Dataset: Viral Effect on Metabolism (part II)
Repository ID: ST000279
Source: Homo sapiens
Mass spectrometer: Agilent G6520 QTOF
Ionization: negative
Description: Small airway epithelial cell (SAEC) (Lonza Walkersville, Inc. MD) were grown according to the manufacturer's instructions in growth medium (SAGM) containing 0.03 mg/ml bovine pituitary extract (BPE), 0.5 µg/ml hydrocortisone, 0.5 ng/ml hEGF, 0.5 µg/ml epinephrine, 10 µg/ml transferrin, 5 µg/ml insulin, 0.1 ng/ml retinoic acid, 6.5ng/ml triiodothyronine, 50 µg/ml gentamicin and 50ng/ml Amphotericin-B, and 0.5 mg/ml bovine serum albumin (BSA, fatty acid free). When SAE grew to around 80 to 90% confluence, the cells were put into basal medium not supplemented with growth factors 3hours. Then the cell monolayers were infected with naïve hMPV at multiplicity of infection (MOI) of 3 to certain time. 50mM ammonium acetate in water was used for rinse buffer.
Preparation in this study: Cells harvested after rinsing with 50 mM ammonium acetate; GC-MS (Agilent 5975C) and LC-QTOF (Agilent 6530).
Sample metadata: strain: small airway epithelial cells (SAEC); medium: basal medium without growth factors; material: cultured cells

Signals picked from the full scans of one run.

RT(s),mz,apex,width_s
1080,389.266,1.5e3,41
1080,180.995,1.4e3,20
1080,492.324,1.3e3,9
1080,491.286,1.2e3,51
1081,445.288,1.9e3,22
1081,485.259,1.4e3,7
1082,490.303,1.6e3,9
1082,255.024,1.6e3,21
1082,299.221,1.5e3,60
1083,271.081,2.3e3,31
1083,446.277,1.5e3,7
1083,430.246,1.2e3,21
1084,263.105,1.4e3,45
1084,211.065,1.3e3,68
1084,270.939,1.2e3,31
1085,315.218,1.3e3,13
1085,499.284,1.3e3,9
1087,287.225,2.4e3,38
1087,195.036,1.9e3,117
1087,756.458,1.3e3,193
1088,511.289,1.8e3,11
1088,225.076,1.5e3,32
1089,419.273,2.4e3,42
1089,571.243,1.6e3,57
1089,492.325,1.6e3,29
1090,515.288,1.8e3,18
1090,488.290,1.6e3,71
1090,235.182,1.6e3,181
1090,538.330,1.5e3,84
1092,460.308,2.1e3,82
1093,178.985,1.8e3,122
1095,635.360,1.5e3,37
1095,365.111,1.5e3,236
1095,389.269,1.4e3,10
1095,563.348,1.3e3,5
1095,315.220,1.2e3,8
1096,445.292,2.0e3,9
1096,317.232,1.4e3,37
1096,377.189,1.2e3,5
1097,423.284,2.6e3,8
1097,600.380,1.6e3,10
1098,210.916,2.4e3,118
1098,221.031,1.4e3,6
1099,241.218,2.2e3,162
1099,1177.240,2.1e3,4
1099,474.283,1.8e3,42
1099,281.248,1.6e3,65
1099,176.934,1.6e3,9
1099,446.267,1.5e3,13
1099,997.015,1.4e3,14
1099,1041.042,1.4e3,43
1099,1034.991,1.4e3,23
1099,311.168,1.4e3,9
1099,1062.018,1.3e3,328
1100,253.217,1.3e3,88
1100,457.290,1.3e3,41
1101,180.994,1.6e3,17
1101,444.254,1.4e3,14
1101,502.348,1.3e3,15
1102,451.311,1.4e3,20
1102,517.285,1.4e3,78
1103,565.323,2.0e3,181
1104,445.289,2.0e3,51
1104,431.273,1.7e3,98
1104,255.022,1.5e3,26
1104,171.103,1.4e3,60
1106,263.041,2.0e3,27
1107,225.078,1.7e3,11
1108,418.253,2.4e3,61
1108,446.273,1.6e3,32
1109,477.327,2.2e3,23
1109,462.286,1.6e3,43
1110,134.974,1.3e3,133
1110,263.106,1.3e3,30
1110,563.355,1.3e3,19
1111,286.103,1.5e3,27
1111,478.321,1.4e3,47
1111,499.280,1.4e3,14
1112,291.103,2.3e3,262
1112,419.272,2.2e3,30
1113,286.052,1.7e3,9
1114,255.024,1.6e3,33
1114,377.189,1.4e3,38
1115,635.363,1.4e3,127
1115,221.033,1.4e3,21
1116,423.323,1.6e3,12
1117,462.283,1.8e3,22
1118,392.245,1.5e3,37
1118,253.216,1.3e3,11
1119,232.179,2.5e3,396
1119,451.310,1.4e3,16
1119,180.997,1.4e3,16
1119,592.328,1.4e3,10
1121,359.202,2.0e3,182
1121,389.262,1.3e3,10
1122,418.252,2.1e3,114
1122,625.394,1.8e3,9
1123,263.039,1.9e3,12
1123,192.071,1.9e3,78
1124,420.262,1.5e3,70
1125,299.221,1.3e3,32
1126,225.078,1.8e3,7
1126,195.037,1.4e3,7
1126,117.000,1.3e3,38
1127,490.305,1.8e3,29
1128,440.040,2.5e3,11
1128,404.233,2.0e3,218
1128,490.297,1.5e3,16
1128,339.035,1.4e3,12
1128,263.106,1.3e3,9
1129,423.320,1.4e3,7
1129,123.035,1.2e3,50
1130,492.322,1.4e3,23
1130,621.357,1.4e3,194
1130,345.085,1.2e3,21
1131,474.284,1.8e3,37
1131,230.995,1.2e3,24
1132,460.304,1.8e3,10
1132,446.266,1.3e3,10
1133,310.901,1.8e3,20
1133,195.033,1.3e3,5
1134,592.331,1.6e3,139
1134,356.995,1.2e3,39
1135,261.129,1.9e3,206
1135,490.309,1.8e3,6
1137,488.285,1.4e3,13
1138,375.181,2.3e3,222
1138,287.224,2.3e3,40
1139,436.284,1.8e3,103
1139,180.996,1.7e3,25
1139,214.916,1.4e3,53
1139,464.291,1.2e3,21
1140,220.067,2.1e3,255
1140,436.284,1.6e3,38
1140,600.379,1.6e3,187
1140,286.103,1.3e3,16
1141,563.355,1.4e3,38
1141,431.277,1.3e3,11
1141,383.125,1.2e3,16
1142,178.985,1.6e3,71
1142,485.265,1.5e3,84
1143,515.287,1.6e3,41
1143,197.036,1.5e3,13
1143,462.290,1.5e3,19
1144,176.932,2.1e3,58
1144,263.040,1.6e3,20
1145,625.398,1.9e3,242
1145,392.241,1.5e3,17
1145,286.099,1.4e3,45
1145,478.317,1.3e3,17
1145,356.993,1.2e3,13
1145,472.260,1.2e3,14
1146,515.294,1.4e3,4
1146,263.104,1.3e3,17
1147,537.331,1.4e3,13
1147,344.278,1.3e3,69
1147,491.286,1.3e3,22
1148,451.313,1.6e3,68
1148,492.331,1.3e3,23
1148,499.288,1.2e3,19
1149,445.286,1.7e3,7
1149,255.023,1.5e3,10
1149,287.046,1.4e3,94
1150,415.284,1.5e3,6
1150,457.286,1.2e3,21
1151,610.351,1.3e3,58
1152,419.273,2.3e3,40
1152,389.266,1.5e3,32
1152,603.348,1.3e3,140
1152,369.103,1.2e3,49
1154,409.279,2.5e3,380
1154,351.095,2.2e3,238
1154,263.037,1.8e3,21
1155,254.023,2.2e3,223
1155,571.242,1.5e3,40
1156,334.256,1.2e3,83
1157,490.308,1.6e3,13
1158,303.216,1.4e3,14
1159,415.280,1.7e3,50
1159,299.219,1.5e3,16
1159,255.019,1.3e3,7
1160,317.233,1.5e3,45
1160,478.311,1.3e3,5
1161,445.289,1.8e3,50
1161,221.031,1.3e3,30
1162,287.045,1.3e3,48
1162,392.245,1.2e3,9
1163,566.315,1.2e3,31
1164,195.036,1.8e3,35
1165,464.297,1.2e3,16
1166,511.286,1.5e3,7
1166,274.055,1.2e3,24
1167,515.289,1.3e3,46
1169,477.331,2.2e3,109
1171,511.295,1.5e3,29
1171,286.103,1.3e3,6
1172,271.079,2.3e3,13
1172,263.044,1.8e3,12
1173,274.052,1.5e3,13
1173,344.277,1.3e3,20
1174,155.062,1.4e3,25
1175,287.223,2.4e3,40
1175,474.279,1.6e3,40
1175,538.330,1.2e3,14
1175,327.014,1.2e3,20
1176,214.915,1.7e3,59
1176,225.073,1.4e3,22
1177,262.076,1.6e3,126
1177,263.104,1.4e3,25
1177,356.995,1.4e3,42
1177,420.254,1.4e3,15
1177,537.333,1.2e3,33
1178,132.998,2.4e3,205
1178,517.281,1.5e3,8
1178,235.182,1.3e3,52
1178,345.087,1.2e3,72
1179,460.308,1.9e3,139
1179,130.996,1.7e3,126
1179,225.078,1.3e3,9
1180,492.330,1.4e3,8
1180,327.018,1.3e3,17
1181,389.267,1.3e3,24
1182,489.289,2.5e3,4
1182,361.190,1.5e3,35
1182,168.965,1.4e3,80
1182,293.888,1.3e3,9
1182,564.349,1.3e3,9
1183,490.303,1.7e3,30
1185,397.147,1.3e3,36
1185,352.859,1.3e3,22
1186,446.266,1.4e3,6
1187,180.997,1.4e3,32
1188,359.202,2.0e3,108
1188,417.267,1.7e3,8
1188,431.265,1.2e3,12
1189,419.274,2.1e3,46
1189,254.026,1.7e3,8
1189,462.286,1.6e3,47
1189,221.028,1.4e3,7
1190,319.264,1.4e3,75
1190,488.286,1.2e3,30
1191,180.994,1.4e3,6
1191,514.297,1.2e3,50
1192,511.287,1.6e3,18
1193,375.180,2.0e3,44
1193,446.272,1.5e3,42
1194,431.269,1.3e3,7
1197,445.282,1.4e3,9
1197,123.035,1.2e3,83
1198,356.998,1.4e3,14
1199,178.985,1.9e3,80
1199,122.969,1.3e3,122
1199,538.332,1.2e3,26
1200,334.257,1.3e3,67
1200,464.290,1.2e3,7
1201,301.236,2.6e3,359
1201,436.286,1.4e3,24
1201,517.286,1.3e3,27
1202,415.279,1.6e3,67
1203,327.013,1.3e3,17
1206,225.078,1.7e3,8
1206,571.240,1.5e3,73
1206,389.266,1.4e3,26
1206,436.280,1.3e3,4
1206,253.217,1.3e3,25
1206,490.297,1.2e3,7
1207,445.285,1.5e3,13
1207,235.045,1.3e3,17
1207,130.995,1.2e3,11
1209,278.155,1.4e3,155
1210,134.974,1.3e3,33
1211,334.147,1.4e3,5
1211,180.997,1.4e3,22
1212,462.288,1.6e3,102
1212,274.056,1.4e3,40
1212,235.112,1.4e3,74
1212,430.250,1.3e3,167
1212,499.283,1.3e3,35
1213,317.232,1.3e3,102
1214,196.905,1.3e3,23
1215,257.926,1.9e3,94
1215,563.354,1.4e3,66
1216,436.285,1.6e3,16
1216,195.035,1.5e3,15
1217,583.347,2.0e3,82
1217,361.194,1.3e3,14
1218,485.262,1.5e3,36
1219,214.915,1.7e3,14
1221,420.263,1.3e3,12
1221,117.000,1.3e3,115
1222,419.269,1.8e3,11
1223,490.306,1.6e3,22
1223,485.268,1.3e3,22
1224,339.033,1.8e3,130
1224,445.291,1.5e3,27
1225,287.222,2.3e3,162
1225,511.291,1.4e3,8
1226,446.273,1.5e3,21
1226,344.278,1.3e3,125
1226,517.281,1.2e3,15
1227,235.184,1.2e3,11
1228,338.897,1.3e3,23
1229,334.148,1.4e3,24
1230,477.328,1.9e3,113
1230,235.047,1.3e3,14
1231,263.036,1.9e3,7
1231,756.458,1.3e3,59
1232,196.905,1.4e3,11
1232,420.254,1.3e3,16
1233,375.180,2.0e3,136
1233,255.022,1.9e3,112
1234,489.289,2.6e3,17
1234,516.022,2.1e3,10
1234,505.988,1.8e3,10
1235,327.016,1.4e3,61
1235,451.312,1.4e3,54
1235,538.326,1.2e3,86
1236,256.962,1.3e3,34
1237,180.996,1.5e3,82
1238,983.997,1.3e3,64
1239,419.272,1.9e3,93
1239,351.096,1.7e3,36
1240,195.036,1.7e3,13
1241,138.940,2.6e3,145
1241,260.918,1.5e3,10
1241,221.031,1.4e3,31
1242,263.105,1.3e3,54
1243,345.088,1.4e3,7
1243,474.277,1.4e3,12
1243,490.307,1.3e3,10
1243,650.421,1.2e3,53
1243,446.269,1.2e3,28
1244,263.038,1.7e3,6
1244,134.974,1.7e3,52
1245,445.287,1.5e3,40
1246,436.281,1.4e3,48
1246,490.299,1.3e3,16
1248,489.288,2.3e3,13
1249,263.041,1.5e3,6
1249,274.054,1.4e3,52
1250,168.965,1.8e3,79
1250,365.109,1.5e3,22
1251,334.146,1.4e3,12
1255,198.955,1.3e3,77
1260,225.074,1.5e3,13
1260,235.045,1.3e3,27
1261,460.303,1.3e3,9
1262,565.324,1.5e3,68
1262,485.262,1.4e3,12
1263,271.081,2.5e3,13
1263,195.037,1.5e3,23
1265,286.100,1.6e3,82
1265,420.262,1.2e3,9
1267,297.031,1.5e3,34
1267,225.077,1.4e3,7
1268,474.278,1.4e3,29
1268,490.307,1.4e3,7
1268,254.908,1.2e3,47
1269,291.104,1.6e3,23
1271,294.891,1.8e3,44
1272,262.075,1.4e3,28
1272,392.243,1.3e3,65
1272,327.012,1.3e3,9
1273,351.093,1.6e3,10
1273,270.938,1.2e3,69
1274,263.042,2.0e3,9
1274,196.910,1.4e3,9
1275,319.264,1.3e3,88
1276,359.201,1.6e3,10
1276,210.969,1.5e3,18
1279,515.282,1.2e3,9
1280,286.103,1.4e3,13
1281,196.905,1.7e3,20
1281,286.914,1.7e3,18
1282,364.238,2.3e3,69
1282,592.334,1.4e3,27
1284,220.067,1.4e3,35
1285,445.289,1.4e3,30
1286,436.284,1.2e3,17
1287,211.065,1.4e3,56
1289,307.015,1.3e3,49
1290,270.882,2.2e3,114
1291,460.308,1.6e3,64
1292,297.202,1.8e3,85
1293,274.051,1.4e3,44
1294,257.927,2.2e3,6
1294,225.076,1.7e3,20
1294,351.096,1.6e3,36
1294,307.014,1.2e3,15
1295,485.259,1.6e3,11
1295,487.279,1.4e3,22
1296,294.891,1.9e3,24
1296,176.980,1.4e3,28
1296,446.276,1.2e3,12
1297,583.347,1.5e3,28
1298,415.280,1.4e3,23
1299,489.280,1.8e3,7
1300,463.288,2.4e3,17
1300,262.076,1.6e3,67
1300,365.111,1.3e3,56
